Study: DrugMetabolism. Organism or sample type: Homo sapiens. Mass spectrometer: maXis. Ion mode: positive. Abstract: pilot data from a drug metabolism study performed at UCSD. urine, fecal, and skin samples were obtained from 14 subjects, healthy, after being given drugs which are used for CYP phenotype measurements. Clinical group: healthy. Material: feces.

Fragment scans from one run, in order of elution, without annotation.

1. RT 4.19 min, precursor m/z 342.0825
m/z,Height
105.030,100
106.033,5
149.057,91
150.060,13
163.076,6
212.978,7
238.997,18
265.011,10
281.029,6
283.027,80
284.030,10
285.026,6
340.112,14
342.082,17

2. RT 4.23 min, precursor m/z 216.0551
m/z,Height
146.075,72
178.989,65
184.123,76
197.010,100

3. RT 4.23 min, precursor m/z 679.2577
m/z,Height
171.103,6
246.224,6
263.243,9
337.107,38
338.105,9
363.116,6
365.135,100
366.142,11
367.145,13
384.224,7
420.181,10
521.270,6
621.323,7
677.447,11

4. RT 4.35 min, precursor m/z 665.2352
m/z,Height
151.108,5
290.969,6
337.051,10
337.109,32
338.109,21
349.222,8
351.121,100
352.127,19
353.129,7
399.207,8
463.080,6
638.220,6
649.785,6
663.352,7

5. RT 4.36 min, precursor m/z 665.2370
m/z,Height
148.007,6
174.159,8
295.074,7
308.665,6
337.108,100
338.112,27
351.119,99
352.125,29
393.152,6
421.368,6
461.955,6
548.695,6
663.374,7
663.441,11

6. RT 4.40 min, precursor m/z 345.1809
m/z,Height
123.097,6
163.051,10
163.075,39
171.955,6
185.183,6
189.157,7
207.055,6
251.262,7
289.113,8
305.166,6
320.938,6
328.889,6
343.222,27
345.185,100

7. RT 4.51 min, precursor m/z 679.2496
m/z,Height
294.047,2
337.104,100
338.108,36
365.137,56
366.141,22
380.204,2
431.131,2
492.249,2
576.243,2
676.897,3

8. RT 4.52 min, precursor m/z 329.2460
m/z,Height
95.011,7
117.067,6
123.110,8
182.921,9
191.113,9
232.097,9
281.178,9
297.086,9
299.181,7
306.037,7
310.305,7
321.665,10
327.255,11
329.247,100

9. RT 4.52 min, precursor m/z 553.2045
m/z,Height
89.053,6
127.144,3
133.971,2
149.058,7
177.107,2
227.130,3
333.096,14
418.082,2
522.789,3
550.321,2
551.325,6
551.585,8
551.652,7
553.203,100

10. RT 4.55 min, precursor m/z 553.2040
m/z,Height
87.041,3
155.094,3
165.090,4
166.106,3
221.138,4
247.804,3
312.167,3
333.097,5
388.299,4
431.171,8
451.232,3
551.320,24
551.659,22
553.207,100

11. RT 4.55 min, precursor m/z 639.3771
m/z,Height
89.056,10
102.061,4
133.082,9
144.076,5
177.110,6
210.114,6
254.140,5
365.139,8
366.143,9
451.227,6
636.435,11
637.359,8
637.715,16
639.374,100

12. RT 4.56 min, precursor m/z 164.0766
m/z,Height
91.053,2
105.029,100
106.031,7
164.077,43

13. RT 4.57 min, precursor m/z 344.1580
m/z,Height
105.029,14
163.073,100
164.077,12

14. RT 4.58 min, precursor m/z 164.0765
m/z,Height
105.030,100
106.032,10
164.076,30

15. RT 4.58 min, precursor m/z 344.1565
m/z,Height
105.030,12
163.073,100
164.077,11

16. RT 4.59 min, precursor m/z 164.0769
m/z,Height
105.030,100
106.032,17
164.077,39

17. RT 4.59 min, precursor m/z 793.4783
m/z,Height
89.055,2
133.082,2
177.110,4
221.136,2
232.125,1
291.242,2
365.135,5
407.207,2
761.463,2
782.977,1
790.455,3
790.996,11
791.499,9
793.473,100

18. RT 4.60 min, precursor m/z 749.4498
m/z,Height
89.056,2
133.083,3
177.110,5
199.122,2
221.135,2
247.204,2
291.236,2
716.448,2
716.934,2
738.452,3
746.438,2
746.972,16
747.473,11
749.448,100

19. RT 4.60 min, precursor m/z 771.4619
m/z,Height
89.056,4
133.084,7
166.089,2
177.110,3
199.127,2
243.152,3
291.235,2
365.138,2
427.103,2
760.480,2
768.445,2
768.983,12
769.486,12
771.460,100

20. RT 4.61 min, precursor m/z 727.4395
m/z,Height
87.040,2
133.082,5
155.096,2
177.111,6
221.137,2
243.149,2
247.204,2
291.233,2
381.110,2
451.239,2
724.422,2
724.956,7
725.453,5
727.434,100

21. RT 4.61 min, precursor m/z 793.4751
m/z,Height
89.055,2
133.083,5
166.091,3
221.139,3
265.165,2
291.232,3
335.256,2
365.139,3
760.964,3
761.471,3
790.469,4
790.995,12
791.490,11
793.474,100

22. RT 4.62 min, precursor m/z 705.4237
m/z,Height
365.136,100
366.140,19
702.945,3
705.421,29

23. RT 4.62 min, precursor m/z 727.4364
m/z,Height
133.084,4
166.091,1
177.110,5
188.101,2
221.142,2
247.205,2
265.166,2
291.232,2
716.439,1
716.935,1
724.426,4
724.958,9
725.457,11
727.436,100

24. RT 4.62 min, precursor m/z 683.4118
m/z,Height
89.055,2
133.082,4
177.110,3
221.141,2
265.165,1
291.235,2
337.102,1
338.108,2
365.134,5
366.140,4
680.400,3
680.926,7
681.429,4
683.408,100

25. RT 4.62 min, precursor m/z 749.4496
m/z,Height
89.056,2
133.082,5
166.088,2
177.110,1
210.118,1
221.134,2
265.164,1
291.234,2
365.140,2
716.950,2
746.433,3
746.967,8
747.468,5
749.448,100

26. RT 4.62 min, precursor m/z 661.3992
m/z,Height
89.054,1
133.085,4
177.114,2
199.125,1
221.138,2
265.163,2
291.231,2
311.198,1
365.136,11
366.141,2
658.394,3
658.913,7
659.420,5
661.396,100

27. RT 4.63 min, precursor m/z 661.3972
m/z,Height
89.055,3
133.083,2
177.110,3
199.125,1
221.136,2
243.153,1
247.206,2
291.232,2
365.136,4
650.412,1
658.388,3
658.915,7
659.418,6
661.396,100

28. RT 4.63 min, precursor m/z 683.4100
m/z,Height
89.055,3
133.084,3
177.110,3
210.116,1
221.139,2
291.231,2
337.105,2
365.138,4
366.136,3
672.420,1
680.401,2
680.930,8
681.427,4
683.409,100

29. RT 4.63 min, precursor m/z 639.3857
m/z,Height
89.056,2
133.082,2
166.090,1
177.112,3
199.121,1
221.140,1
265.164,2
291.230,2
339.157,1
628.897,1
636.371,2
636.906,4
637.407,3
639.383,100

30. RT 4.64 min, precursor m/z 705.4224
m/z,Height
89.053,2
133.085,3
177.111,2
193.124,2
199.124,2
247.204,2
291.230,1
311.209,2
365.137,31
366.139,10
702.404,2
702.944,7
703.447,9
705.422,100

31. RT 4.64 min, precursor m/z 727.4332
m/z,Height
89.053,3
133.083,5
144.074,3
165.088,3
166.090,3
177.110,6
221.139,3
247.204,4
265.166,4
661.398,2
724.431,5
724.958,10
725.456,8
727.434,100

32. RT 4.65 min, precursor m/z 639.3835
m/z,Height
89.056,3
133.082,4
144.072,1
166.087,1
177.110,4
221.137,1
243.152,1
265.169,1
343.221,2
628.395,2
636.373,3
636.905,5
637.406,7
639.383,100

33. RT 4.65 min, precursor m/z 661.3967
m/z,Height
121.062,1
133.084,2
165.088,1
166.088,2
177.111,2
335.260,1
365.140,2
650.916,2
658.381,3
658.726,1
658.910,7
659.047,1
659.422,5
661.396,100

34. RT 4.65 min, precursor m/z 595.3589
m/z,Height
89.054,2
133.085,3
144.073,1
177.111,2
221.137,1
247.204,1
291.230,1
301.155,3
302.158,2
304.168,1
592.348,4
592.873,4
593.371,2
595.357,100

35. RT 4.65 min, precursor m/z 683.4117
m/z,Height
133.083,4
166.092,2
177.112,4
221.140,2
232.127,2
243.152,2
337.109,2
365.137,3
366.142,3
407.203,2
645.232,3
680.918,5
681.407,3
683.408,100

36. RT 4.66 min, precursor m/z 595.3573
m/z,Height
85.094,2
89.056,2
133.083,3
177.111,2
221.137,2
301.153,5
302.160,4
303.162,2
304.172,2
584.361,2
592.345,3
592.881,5
593.383,3
595.357,100

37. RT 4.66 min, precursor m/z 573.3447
m/z,Height
89.054,2
124.076,2
133.084,3
177.108,2
188.097,2
221.138,2
291.233,2
359.293,2
562.859,3
570.328,3
570.863,2
571.010,2
571.367,3
573.343,100

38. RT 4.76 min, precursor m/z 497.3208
m/z,Height
85.095,1
89.055,3
113.128,1
133.081,6
155.096,1
166.091,1
177.110,5
265.165,1
327.199,2
494.306,2
494.818,2
495.330,2
495.383,3
497.320,100

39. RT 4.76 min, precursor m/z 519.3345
m/z,Height
133.085,2
517.371,100
519.333,63

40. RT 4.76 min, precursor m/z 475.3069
m/z,Height
133.082,3
473.345,100
475.306,72

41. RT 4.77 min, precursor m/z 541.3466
m/z,Height
85.097,1
87.042,1
89.054,3
133.082,9
177.111,3
221.139,2
265.168,1
475.312,1
530.844,1
538.322,2
538.841,1
539.347,3
539.403,4
541.345,100

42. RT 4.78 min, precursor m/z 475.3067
m/z,Height
85.097,2
89.056,2
133.082,4
177.103,3
472.293,2
472.800,5
473.345,94
475.307,100

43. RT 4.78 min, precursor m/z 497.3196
m/z,Height
89.056,3
131.065,1
133.083,5
155.097,1
166.088,1
168.103,1
177.111,2
188.101,1
221.135,1
486.325,1
494.313,2
494.815,3
495.395,1
497.320,100

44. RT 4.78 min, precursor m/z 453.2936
m/z,Height
85.097,2
89.055,3
99.113,1
124.079,2
133.082,3
134.087,1
177.111,3
221.133,1
283.174,1
415.224,1
450.782,2
451.279,2
451.359,2
453.292,100

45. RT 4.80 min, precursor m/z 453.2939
m/z,Height
85.096,1
89.056,2
99.115,1
102.065,1
124.079,1
133.083,5
155.099,2
177.110,4
221.138,1
283.174,1
450.280,3
450.790,2
451.287,2
453.293,100

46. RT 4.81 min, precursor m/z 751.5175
m/z,Height
749.504,1
751.517,100

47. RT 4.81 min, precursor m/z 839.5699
m/z,Height
835.608,1
836.626,1
839.570,100

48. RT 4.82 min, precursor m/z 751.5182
m/z,Height
749.514,1
751.517,100

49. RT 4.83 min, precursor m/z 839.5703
m/z,Height
835.626,1
836.628,1
837.632,1
839.570,100

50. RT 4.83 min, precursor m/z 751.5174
m/z,Height
748.568,1
751.518,100

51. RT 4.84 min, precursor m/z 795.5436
m/z,Height
791.576,1
795.545,100

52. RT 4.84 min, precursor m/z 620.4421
m/z,Height
393.973,2
476.000,2
477.990,2
540.005,6
558.015,4
620.444,100

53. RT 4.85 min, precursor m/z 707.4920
m/z,Height
707.492,100

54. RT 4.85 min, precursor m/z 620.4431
m/z,Height
477.991,3
540.009,5
558.021,2
620.442,100

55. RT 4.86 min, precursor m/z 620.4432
m/z,Height
477.990,2
540.006,6
558.014,2
620.442,100

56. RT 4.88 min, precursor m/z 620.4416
m/z,Height
321.237,3
331.954,2
393.967,1
477.990,3
540.009,6
558.017,2
620.443,100

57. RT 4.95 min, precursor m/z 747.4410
m/z,Height
179.066,2
390.169,2
445.234,100
446.238,39
447.233,8

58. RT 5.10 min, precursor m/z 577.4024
m/z,Height
145.050,6
278.141,5
280.247,5
337.106,7
357.213,5
365.139,6
365.163,5
386.283,7
397.350,100
398.350,43
415.350,10
539.450,6
575.414,81
577.406,23

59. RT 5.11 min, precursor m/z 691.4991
m/z,Height
196.004,8
337.112,7
410.215,9
470.803,8
480.296,8
550.361,9
562.040,8
590.261,8
631.418,9
645.225,8
655.374,8
689.393,10
689.427,11
691.496,100

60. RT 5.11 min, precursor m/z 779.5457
m/z,Height
288.922,8
307.180,7
307.245,8
353.234,9
451.271,12
454.905,7
464.294,15
477.188,9
507.415,8
631.433,8
645.284,9
716.418,7
777.486,23
779.550,100

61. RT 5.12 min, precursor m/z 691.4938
m/z,Height
186.057,5
200.154,5
209.965,7
239.055,5
364.253,6
397.214,6
467.320,6
632.416,7
688.477,6
689.393,6
689.458,14
689.508,9
689.932,5
691.497,100

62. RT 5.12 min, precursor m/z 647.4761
m/z,Height
111.080,4
127.079,4
195.105,4
196.106,4
317.211,5
337.104,23
340.712,6
351.226,5
365.131,9
644.003,4
644.420,4
644.459,5
645.447,17
647.472,100

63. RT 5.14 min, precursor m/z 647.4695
m/z,Height
99.118,5
297.248,4
321.247,8
331.209,5
337.104,30
338.106,6
369.328,5
407.335,5
445.514,5
527.452,5
631.443,8
644.009,8
645.433,7
647.471,100

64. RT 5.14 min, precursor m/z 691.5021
m/z,Height
195.106,5
232.133,4
338.106,5
353.198,4
365.134,4
396.382,4
493.699,7
513.210,4
674.837,5
688.392,4
689.087,5
689.376,5
689.480,5
691.495,100

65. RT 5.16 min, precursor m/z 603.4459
m/z,Height
317.217,4
319.150,3
329.003,4
353.247,4
377.193,4
427.372,5
464.983,4
503.987,3
543.400,4
588.665,4
600.364,3
601.323,5
601.404,7
603.447,100

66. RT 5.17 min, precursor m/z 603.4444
m/z,Height
233.062,4
243.208,3
248.119,3
269.220,3
337.157,4
353.221,4
401.344,3
413.776,4
558.020,4
568.379,4
588.373,3
600.367,3
601.398,7
603.444,100

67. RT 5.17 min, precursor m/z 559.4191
m/z,Height
179.071,3
367.053,3
385.223,2
440.337,2
465.395,3
471.276,3
486.244,3
503.789,2
524.359,2
541.387,2
554.993,3
557.380,5
557.416,6
559.420,100

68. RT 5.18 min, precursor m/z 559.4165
m/z,Height
210.207,3
244.181,2
261.156,2
330.245,2
394.773,3
398.226,3
496.359,2
539.384,2
540.456,3
545.068,2
556.374,6
556.423,2
557.392,7
559.419,100

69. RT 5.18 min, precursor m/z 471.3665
m/z,Height
143.064,3
203.181,4
215.084,5
217.963,4
279.180,4
351.232,4
371.218,4
377.286,6
382.276,4
427.328,5
453.335,15
468.777,4
469.326,4
471.364,100

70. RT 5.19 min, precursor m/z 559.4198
m/z,Height
171.042,2
216.917,3
238.191,3
255.149,4
355.229,2
419.206,3
447.301,3
460.172,2
513.241,3
523.421,3
557.286,3
557.335,11
557.384,6
559.419,100

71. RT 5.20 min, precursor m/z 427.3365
m/z,Height
155.099,7
177.120,5
189.089,4
191.105,5
200.148,4
209.224,4
271.241,4
288.208,4
365.225,5
409.323,4
409.382,4
413.246,5
425.406,7
427.339,100

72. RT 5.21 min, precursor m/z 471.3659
m/z,Height
149.128,3
167.103,4
208.173,5
222.217,5
251.123,4
299.276,5
415.056,3
417.216,3
430.148,4
452.332,4
455.383,3
456.356,4
469.324,13
471.368,100

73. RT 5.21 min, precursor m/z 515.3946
m/z,Height
95.009,4
165.089,3
243.206,4
347.113,3
352.150,3
353.244,3
373.711,3
397.144,3
403.290,3
404.303,3
495.447,4
513.342,6
513.372,10
515.391,100

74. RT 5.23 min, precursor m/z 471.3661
m/z,Height
123.076,4
141.092,4
166.083,4
197.069,4
207.162,5
209.118,4
259.137,4
299.254,4
315.132,6
437.338,5
455.350,12
456.375,5
469.334,7
471.368,100

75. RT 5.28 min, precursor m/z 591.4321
m/z,Height
81.066,4
100.114,3
127.069,4
205.202,3
221.117,3
279.230,5
289.826,4
394.350,3
411.362,100
412.368,26
429.378,15
588.326,3
589.429,33
591.431,7

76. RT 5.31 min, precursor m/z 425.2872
m/z,Height
113.129,3
149.121,4
163.146,4
165.089,3
266.217,5
268.044,3
279.098,5
315.136,5
365.141,5
383.345,5
387.278,3
407.311,5
423.310,7
425.287,100

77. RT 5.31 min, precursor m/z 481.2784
m/z,Height
184.933,8
189.096,9
267.206,9
282.277,8
315.857,8
379.197,9
443.347,26
444.355,10
445.351,14
463.410,8
478.907,8
479.262,14
479.337,12
481.277,100

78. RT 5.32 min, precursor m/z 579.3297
m/z,Height
180.987,72
234.998,28
237.054,19
244.984,45
262.994,93
293.117,27
319.059,69
375.124,18
393.121,25
449.196,100
505.252,52
506.256,21
523.285,17
576.426,21

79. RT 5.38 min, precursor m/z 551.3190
m/z,Height
157.010,4
167.059,4
269.101,4
277.223,4
283.088,6
293.191,4
421.333,4
449.270,5
465.261,4
506.451,5
513.413,5
549.293,4
549.404,5
551.317,100

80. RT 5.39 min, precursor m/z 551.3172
m/z,Height
80.934,5
189.163,4
196.003,5
197.152,4
355.075,4
419.292,4
437.161,4
449.276,4
509.975,4
516.296,4
549.298,18
549.375,15
549.448,4
551.322,100

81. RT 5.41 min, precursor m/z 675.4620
m/z,Height
133.085,13
209.114,8
229.164,8
337.106,17
349.188,14
365.131,11
389.211,8
415.247,9
561.131,9
637.432,11
651.959,8
672.485,12
673.489,30
675.466,100

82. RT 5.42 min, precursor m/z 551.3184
m/z,Height
223.061,100
225.041,30
234.154,25
281.045,25
299.062,55
323.184,24
355.067,40
371.098,80
372.104,53
373.089,25
385.088,29
401.345,31
548.370,38
549.375,87

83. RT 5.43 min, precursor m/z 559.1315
m/z,Height
123.114,2
174.133,2
223.050,3
224.078,2
275.148,2
357.076,3
372.106,4
373.096,7
375.121,2
409.323,2
544.566,2
557.382,3
557.464,5
559.132,100

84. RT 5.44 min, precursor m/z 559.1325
m/z,Height
123.111,6
182.094,5
207.003,5
207.139,7
298.136,10
322.100,6
371.095,8
387.327,6
519.307,6
548.398,6
556.430,11
557.392,9
557.444,22
559.133,100

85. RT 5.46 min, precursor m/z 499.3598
m/z,Height
99.114,4
217.110,3
239.099,5
251.151,3
271.215,5
306.144,4
307.225,3
315.976,3
451.118,3
480.832,3
496.397,3
497.281,12
497.373,8
499.361,100

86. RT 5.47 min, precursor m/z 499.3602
m/z,Height
97.096,8
143.001,9
151.148,8
219.062,8
239.248,9
256.103,8
313.275,9
412.366,8
433.350,8
456.345,10
497.283,43
497.335,20
497.368,22
499.365,100

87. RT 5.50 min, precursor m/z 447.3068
m/z,Height
134.100,6
165.087,9
194.082,5
208.123,6
255.170,6
257.199,8
303.226,7
317.240,6
321.142,8
411.323,10
412.364,11
429.375,8
433.347,6
447.307,100

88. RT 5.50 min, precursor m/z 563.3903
m/z,Height
153.118,23
165.081,19
207.103,26
207.134,89
249.151,20
251.119,51
265.249,47
267.157,39
282.282,23
283.267,37
298.137,28
561.351,26
561.412,71
563.391,100

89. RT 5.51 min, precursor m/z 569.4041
m/z,Height
236.068,5
265.261,5
266.253,6
277.252,5
279.235,7
310.194,5
310.310,7
533.405,5
553.439,11
566.416,6
566.559,4
567.331,6
567.450,4
569.405,100

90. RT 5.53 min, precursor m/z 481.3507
m/z,Height
74.927,4
143.104,3
289.075,4
322.253,4
337.217,5
337.922,4
370.985,4
393.011,3
394.272,4
440.964,4
478.328,4
478.407,4
479.332,14
481.350,100

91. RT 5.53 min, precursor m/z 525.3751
m/z,Height
77.003,6
211.089,5
223.167,5
257.179,5
291.213,6
317.281,5
416.900,5
485.199,6
522.378,7
522.596,10
523.316,12
523.365,44
523.606,13
525.380,100
